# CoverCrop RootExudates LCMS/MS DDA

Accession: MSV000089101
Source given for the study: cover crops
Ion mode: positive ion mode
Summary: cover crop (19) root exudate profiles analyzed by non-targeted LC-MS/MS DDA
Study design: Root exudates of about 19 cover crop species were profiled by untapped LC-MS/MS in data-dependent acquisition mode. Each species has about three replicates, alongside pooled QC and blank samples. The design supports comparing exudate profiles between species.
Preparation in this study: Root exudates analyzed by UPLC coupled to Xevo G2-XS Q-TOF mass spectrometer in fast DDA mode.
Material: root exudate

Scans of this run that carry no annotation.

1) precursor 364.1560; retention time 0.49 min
strong (>30%): 214.144
medium (5-30%): 132.065 215.147 232.153 346.187

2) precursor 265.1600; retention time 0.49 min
strong (>30%): 167.119
medium (5-30%): 69.045
weak (<5%): 168.120

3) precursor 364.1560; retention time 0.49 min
strong (>30%): 214.144
medium (5-30%): 132.065 215.149 232.155 346.186

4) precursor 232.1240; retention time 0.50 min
strong (>30%): 132.066 214.144
medium (5-30%): 72.045 83.086 85.029 114.055 215.148

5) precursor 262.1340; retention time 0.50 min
strong (>30%): 244.154
medium (5-30%): 96.045 97.029 112.111 115.037 127.039 144.065 162.077 226.143 245.158

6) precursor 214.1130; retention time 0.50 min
strong (>30%): 72.045 83.085 85.028 114.054 132.067
medium (5-30%): 55.055 83.092 84.045 86.064 97.085 98.097 110.100 115.049 133.070

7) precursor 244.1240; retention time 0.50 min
strong (>30%): 96.045 97.028 144.066
medium (5-30%): 83.086 85.027 97.034 112.116 115.040 126.059 127.038 144.073 162.073 226.151 227.151

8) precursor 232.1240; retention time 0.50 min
strong (>30%): 114.055 132.066 214.144
medium (5-30%): 72.044 83.084 85.029 215.147

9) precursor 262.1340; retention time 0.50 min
strong (>30%): 244.154
medium (5-30%): 96.045 97.028 112.113 115.041 127.040 144.066 162.077 226.143 245.156
weak (<5%): 226.153

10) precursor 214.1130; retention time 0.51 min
strong (>30%): 72.043 83.085 85.030 114.057 132.067
medium (5-30%): 55.054 55.059 68.050 72.052 81.077 84.047 96.046 115.039 115.057

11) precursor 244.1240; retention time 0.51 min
strong (>30%): 83.086 96.042 97.029 115.039 144.064 144.072 162.076
medium (5-30%): 69.033 102.062 110.100 112.110 112.117 226.135 226.148

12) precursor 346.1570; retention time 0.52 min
strong (>30%): 214.146
medium (5-30%): 132.065 215.152
weak (<5%): 132.070 221.055

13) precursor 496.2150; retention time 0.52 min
strong (>30%): 214.143 214.154 478.234
medium (5-30%): 115.035 115.042 196.140 215.151 232.147 232.165 232.171 233.165 335.129 346.196 479.222

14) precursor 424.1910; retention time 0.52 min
strong (>30%): 244.155 244.165 406.208
medium (5-30%): 144.066 162.076 226.148 245.162 262.162 407.218
weak (<5%): 141.082 145.019 145.102 249.022

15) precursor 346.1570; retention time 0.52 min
strong (>30%): 214.144
medium (5-30%): 96.083 132.068 145.021 162.080 196.135 215.145
weak (<5%): 116.082 116.109 169.077 260.121

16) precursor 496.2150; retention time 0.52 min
strong (>30%): 214.142 214.152 478.231
medium (5-30%): 196.126 215.144 215.161 232.151 232.158 346.193 364.199 479.235
weak (<5%): 115.037 239.144 434.942

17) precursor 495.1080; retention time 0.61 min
strong (>30%): 170.063 214.146 249.025 311.024 345.085 346.232 388.907 478.234
medium (5-30%): 305.091 334.020 346.184 387.042 419.112 477.106

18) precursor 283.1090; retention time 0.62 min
strong (>30%): 138.049 138.059
medium (5-30%): 109.108 111.062 128.079 131.925 135.085 139.056 139.065 222.131 224.883
weak (<5%): 114.896 135.092

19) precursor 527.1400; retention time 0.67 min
strong (>30%): 104.107 178.117 314.696 354.418 364.933 392.854 410.975 432.072 467.137 512.021

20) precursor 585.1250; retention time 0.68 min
strong (>30%): 150.069 196.098 231.016 257.235 262.167 265.123 337.992 392.932 393.078 417.904 527.172 539.029 568.240 568.267

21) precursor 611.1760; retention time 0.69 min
strong (>30%): 112.049 117.067 263.057 353.964 407.106 419.116 442.928 483.136 488.058 502.873 509.147 527.173 548.117 599.725

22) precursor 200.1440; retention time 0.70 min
strong (>30%): 112.111
medium (5-30%): 70.071 72.045 72.943 82.073 83.086 84.082 88.039 94.997 96.939 96.947 124.079 138.099 147.089

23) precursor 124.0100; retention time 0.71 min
strong (>30%): 78.034 80.049
medium (5-30%): 52.024 79.039
weak (<5%): 79.048 81.054 106.031

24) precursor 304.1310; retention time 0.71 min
strong (>30%): 70.066 112.088 155.091
medium (5-30%): 113.091 114.061 115.042 130.960 134.987 155.105 169.014 181.866 196.966
weak (<5%): 187.025 193.078

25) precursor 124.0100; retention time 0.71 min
strong (>30%): 78.035 80.050

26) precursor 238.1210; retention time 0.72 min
strong (>30%): 70.066
medium (5-30%): 91.059 95.067 96.050 105.072 112.087 117.013 127.082 137.078 138.980 150.964 151.067 179.117 180.099

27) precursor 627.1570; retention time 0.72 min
strong (>30%): 278.057 305.094 345.092 419.009 428.961 430.232 438.141 450.002 519.561 533.073 543.920 564.816 609.260 610.266

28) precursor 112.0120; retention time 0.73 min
strong (>30%): 94.029
medium (5-30%): 75.012 76.019 94.035
weak (<5%): 76.011 77.017

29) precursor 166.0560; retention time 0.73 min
strong (>30%): 107.075 120.082
medium (5-30%): 77.041 84.957 84.963 92.048 93.059 95.077 106.066 108.075 121.084 121.094 148.073 151.068

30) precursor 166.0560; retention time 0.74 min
strong (>30%): 84.960 107.074 120.080 121.091 148.075
medium (5-30%): 77.043 92.051 106.028 106.064 120.090 122.062 122.097 151.055 151.065

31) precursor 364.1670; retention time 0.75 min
strong (>30%): 132.066 214.137 214.147 232.150 346.191
medium (5-30%): 114.055 154.966 182.040 187.038 196.130 232.161 346.180 347.189 347.202

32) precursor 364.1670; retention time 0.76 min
strong (>30%): 214.144
medium (5-30%): 196.130 215.155 232.148 232.159 346.182 346.205 347.188 347.207
weak (<5%): 146.989 185.042 189.046 197.144 329.050

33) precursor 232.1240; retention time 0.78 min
strong (>30%): 132.067 214.145
medium (5-30%): 72.045 83.083 85.029 114.055 215.150

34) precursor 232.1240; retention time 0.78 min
strong (>30%): 114.056 132.066 214.144
medium (5-30%): 72.043 72.048 83.086 85.030 215.149
weak (<5%): 196.135

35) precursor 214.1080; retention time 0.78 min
strong (>30%): 72.044 83.087 114.059 132.063
medium (5-30%): 55.055 60.047 85.030 85.037 90.912 96.049 98.102 114.054 150.064 153.072

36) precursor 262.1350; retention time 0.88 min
strong (>30%): 244.155
medium (5-30%): 96.044 96.053 97.029 112.113 121.084 129.015 130.050 144.069 145.054 162.087 178.123 226.140 245.159

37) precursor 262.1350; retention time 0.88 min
strong (>30%): 244.154
medium (5-30%): 83.087 96.047 97.025 97.030 115.041 130.053 144.068 145.054 178.118 226.140 226.152 244.174 245.156

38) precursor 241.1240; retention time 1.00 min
strong (>30%): 84.080 98.102 128.110
medium (5-30%): 82.996 83.082 96.077 110.976 142.906 147.084 185.061 196.102 196.152 197.096 231.955

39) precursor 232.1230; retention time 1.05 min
strong (>30%): 114.055 132.064 214.144
medium (5-30%): 72.045 83.086 85.029 132.072 215.147

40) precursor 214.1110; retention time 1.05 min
strong (>30%): 72.048 85.027 85.035 114.059 132.066
medium (5-30%): 72.042 83.083 83.088 86.030 96.043 114.051 119.084 135.074 139.040

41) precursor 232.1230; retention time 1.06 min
strong (>30%): 214.144
medium (5-30%): 72.045 83.084 85.030 114.055 114.062 132.064 132.071 215.146
weak (<5%): 83.090 115.040

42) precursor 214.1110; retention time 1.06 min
strong (>30%): 72.041 72.047 85.025 85.034 114.053 114.059 132.067 196.135 214.112
medium (5-30%): 83.084 100.073 121.032 131.928 132.059

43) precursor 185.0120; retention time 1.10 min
strong (>30%): 84.960
medium (5-30%): 66.045 80.053 95.046 98.958 98.963 99.974 104.071 116.072 117.056 122.094 127.002 130.064 156.067

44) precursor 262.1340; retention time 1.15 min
strong (>30%): 144.065 244.154
medium (5-30%): 82.032 96.046 97.038 112.113 126.056 129.020 143.130 162.076 162.083 199.158 226.142 245.161

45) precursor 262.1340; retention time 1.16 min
strong (>30%): 244.158
medium (5-30%): 93.979 96.051 97.028 110.977 112.113 113.122 144.064 145.044 162.077 164.146 178.119 226.139 226.150

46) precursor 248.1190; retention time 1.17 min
strong (>30%): 98.098 212.129
medium (5-30%): 79.056 81.069 84.048 98.092 112.114 114.055 122.098 138.049 138.058 194.117 194.125 230.143

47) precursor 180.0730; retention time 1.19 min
strong (>30%): 120.081 121.086
medium (5-30%): 84.079 93.061 98.957 98.970 106.014 106.062 135.108 136.121 137.056 144.080 164.066 165.078

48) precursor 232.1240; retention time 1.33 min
strong (>30%): 132.066 214.145
medium (5-30%): 72.045 83.087 85.029 114.053 114.060 132.075 215.152
weak (<5%): 215.141

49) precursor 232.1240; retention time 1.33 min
strong (>30%): 114.054 132.066 214.145
medium (5-30%): 72.043 83.086 85.031 215.148
weak (<5%): 98.099

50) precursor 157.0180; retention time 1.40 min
strong (>30%): 111.044
medium (5-30%): 72.991 110.968 116.992
weak (<5%): 83.016 103.056 116.978 140.046

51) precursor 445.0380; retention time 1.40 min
strong (>30%): 252.998
medium (5-30%): 100.091 108.059 153.049 175.072 191.954 219.005 254.006 255.001 278.942 284.038 365.066 365.118 410.053

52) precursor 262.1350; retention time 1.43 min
strong (>30%): 244.157
medium (5-30%): 96.044 97.029 112.111 115.042 126.064 127.035 129.016 144.067 162.075 226.143 244.171 245.155 245.165

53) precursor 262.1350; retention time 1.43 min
strong (>30%): 115.041 144.070 244.149 244.158
medium (5-30%): 96.043 97.028 98.102 112.114 126.056 127.043 145.051 162.077 227.149 245.162

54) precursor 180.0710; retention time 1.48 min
strong (>30%): 164.073 165.080
medium (5-30%): 54.948 91.054 110.027 118.060 121.063 121.089 123.086 134.103 135.028 135.045 137.047 166.080

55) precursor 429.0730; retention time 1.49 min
strong (>30%): 237.036
medium (5-30%): 100.115 160.989 209.040 219.022 219.033 220.038 259.021 270.808 284.960 296.097 315.976 343.992 388.119

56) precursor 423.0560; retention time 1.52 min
strong (>30%): 187.035 231.018
medium (5-30%): 100.109 133.012 213.007 213.021 218.015 230.904 259.024 262.162 319.877 329.016 336.966 406.196

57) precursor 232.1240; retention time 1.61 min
strong (>30%): 132.066 214.146
medium (5-30%): 72.044 83.086 85.028 114.055 215.147
weak (<5%): 85.034 114.063

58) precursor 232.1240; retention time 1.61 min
strong (>30%): 132.066 214.143
medium (5-30%): 72.046 83.083 83.088 85.029 85.035 114.056
weak (<5%): 72.053 84.044 215.147

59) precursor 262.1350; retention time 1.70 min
strong (>30%): 244.156
medium (5-30%): 96.044 97.028 97.037 112.110 115.039 144.068 144.077 245.152 245.164
weak (<5%): 98.066 115.050 162.075

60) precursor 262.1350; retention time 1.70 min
strong (>30%): 244.155
medium (5-30%): 96.045 97.025 97.030 115.041 127.041 144.067 162.077 226.141 245.158
weak (<5%): 112.113 144.061

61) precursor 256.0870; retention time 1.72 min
strong (>30%): 107.049 107.055 114.053 114.061 132.064
medium (5-30%): 72.046 72.051 77.039 113.064 114.097 132.076 135.903 147.045 177.105

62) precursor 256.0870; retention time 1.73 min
strong (>30%): 107.050 132.067
medium (5-30%): 72.045 79.059 93.984 114.055 132.054 135.901 148.093
weak (<5%): 114.062 127.985 133.072 154.098

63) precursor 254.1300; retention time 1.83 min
strong (>30%): 125.069 195.114
medium (5-30%): 125.076 126.908 132.909 133.921 149.908 152.916 163.125 165.019 196.114
weak (<5%): 108.030 139.091 194.125

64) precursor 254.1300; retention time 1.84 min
strong (>30%): 195.113
medium (5-30%): 97.074 98.069 125.069 148.053 166.134 167.116 167.124 196.111 196.124
weak (<5%): 136.998 137.080 195.910

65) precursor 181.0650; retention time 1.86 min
strong (>30%): 91.054 119.051
medium (5-30%): 65.041 78.039 78.046 95.019 95.976 98.059 99.935 108.079 113.982 133.049 133.078 134.999

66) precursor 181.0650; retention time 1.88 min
strong (>30%): 91.057 119.050
medium (5-30%): 65.040 91.052 95.974 96.979 99.939 104.064 119.058 123.089 133.025
weak (<5%): 96.968 98.962 118.064

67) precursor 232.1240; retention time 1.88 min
strong (>30%): 114.055 132.066 214.144
medium (5-30%): 72.044 83.086 85.029 215.146

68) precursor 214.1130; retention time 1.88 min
strong (>30%): 72.045 85.026 114.057 132.066
medium (5-30%): 83.084 83.092 85.034 96.049 114.046 115.037 115.059 168.100 170.099 197.141

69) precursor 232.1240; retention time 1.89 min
strong (>30%): 114.056 132.066 214.144
medium (5-30%): 72.045 83.085 85.029 215.148

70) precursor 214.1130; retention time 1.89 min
strong (>30%): 72.044 83.085 85.026 85.031 114.052 132.067
medium (5-30%): 55.055 93.076 97.035 98.093 98.101 102.053 114.057 140.108

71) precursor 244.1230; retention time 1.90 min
strong (>30%): 83.089 97.028 144.067
medium (5-30%): 55.055 69.040 84.046 96.045 109.031 112.112 115.038 127.038 162.075 162.082 226.149

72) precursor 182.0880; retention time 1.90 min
strong (>30%): 91.053 97.969 100.938 119.048
medium (5-30%): 56.944 56.948 72.938 95.085 106.041 117.941 119.058 123.053 126.060 128.048

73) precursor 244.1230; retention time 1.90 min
strong (>30%): 69.036 83.087 96.049 97.028 115.038 127.039 144.065 144.072 226.153
medium (5-30%): 96.043 97.035 98.066 127.076 162.075

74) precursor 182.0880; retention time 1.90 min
strong (>30%): 91.056 97.970 119.048
medium (5-30%): 55.936 56.944 70.070 74.951 78.035 93.074 95.061 100.929 100.941 118.972 124.895

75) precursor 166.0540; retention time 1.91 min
strong (>30%): 84.959 103.055 107.051 120.082
medium (5-30%): 60.083 77.038 79.057 79.061 91.054 107.060 108.050 115.012 135.047 149.067

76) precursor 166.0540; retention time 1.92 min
strong (>30%): 84.960 103.055 107.049 120.082
medium (5-30%): 77.042 79.055 79.059 91.055 93.070 102.046 107.055 123.058 133.028 149.068

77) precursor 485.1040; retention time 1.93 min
strong (>30%): 323.077
medium (5-30%): 85.029 185.040 281.992 305.159 324.078 399.066 408.115 467.138
weak (<5%): 354.989 445.711

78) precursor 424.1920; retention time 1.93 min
strong (>30%): 226.148 244.152 244.165 406.215
medium (5-30%): 166.081 216.169 219.048 230.901 235.972 238.029 245.163 302.073 406.199 407.199

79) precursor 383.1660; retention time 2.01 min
strong (>30%): 152.047 214.149
medium (5-30%): 100.116 123.083 123.093 140.070 152.074 153.052 232.155 240.803 241.129 284.077 292.155 322.130

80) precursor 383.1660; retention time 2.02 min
strong (>30%): 152.047
medium (5-30%): 113.117 154.055 164.086 181.097 214.137 214.148 227.061 232.151 232.164 236.137 253.841 268.851
weak (<5%): 213.069

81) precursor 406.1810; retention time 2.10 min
strong (>30%): 244.154
medium (5-30%): 85.028 115.043 126.056 127.080 142.014 144.071 200.051 226.143 245.157 245.171 248.045 276.098 347.997

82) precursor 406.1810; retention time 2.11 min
strong (>30%): 244.154
medium (5-30%): 144.061 150.135 162.071 194.034 213.018 226.139 245.154 261.093 277.010 285.003 308.161 338.054 389.004

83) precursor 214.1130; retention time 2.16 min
strong (>30%): 72.045 83.086 85.029 114.055 132.065
medium (5-30%): 55.056 86.064 98.098 115.039

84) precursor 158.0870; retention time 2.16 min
strong (>30%): 55.056 83.085
medium (5-30%): 65.040 72.989 76.040
weak (<5%): 89.044 91.053 116.979 118.069

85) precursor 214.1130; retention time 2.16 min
strong (>30%): 72.045 83.086 85.029 114.056 132.066
medium (5-30%): 55.054 55.058 69.035 86.061 98.097 110.099 115.042 115.059 196.139

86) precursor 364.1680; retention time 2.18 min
strong (>30%): 214.144
medium (5-30%): 132.066 215.146 232.155 346.186

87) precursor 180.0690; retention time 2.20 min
strong (>30%): 87.029 118.070 133.028 135.044
medium (5-30%): 91.053 93.058 105.033 119.051 120.082 133.037 134.096 135.052 136.051 164.074

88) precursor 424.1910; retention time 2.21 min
strong (>30%): 244.155 406.210
medium (5-30%): 245.156 407.212
weak (<5%): 144.066 226.143

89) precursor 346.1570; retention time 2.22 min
strong (>30%): 214.145
medium (5-30%): 132.066 215.149

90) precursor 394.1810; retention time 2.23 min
strong (>30%): 244.154
medium (5-30%): 98.100 115.038 149.063 157.076 214.148 226.145 228.155 244.164 245.159 334.152 340.204 376.190 377.198

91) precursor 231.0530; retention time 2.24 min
strong (>30%): 85.033 114.058 214.142 214.153
medium (5-30%): 55.058 83.086 85.026 111.093 112.125 114.052 132.065 158.101 195.086 196.131
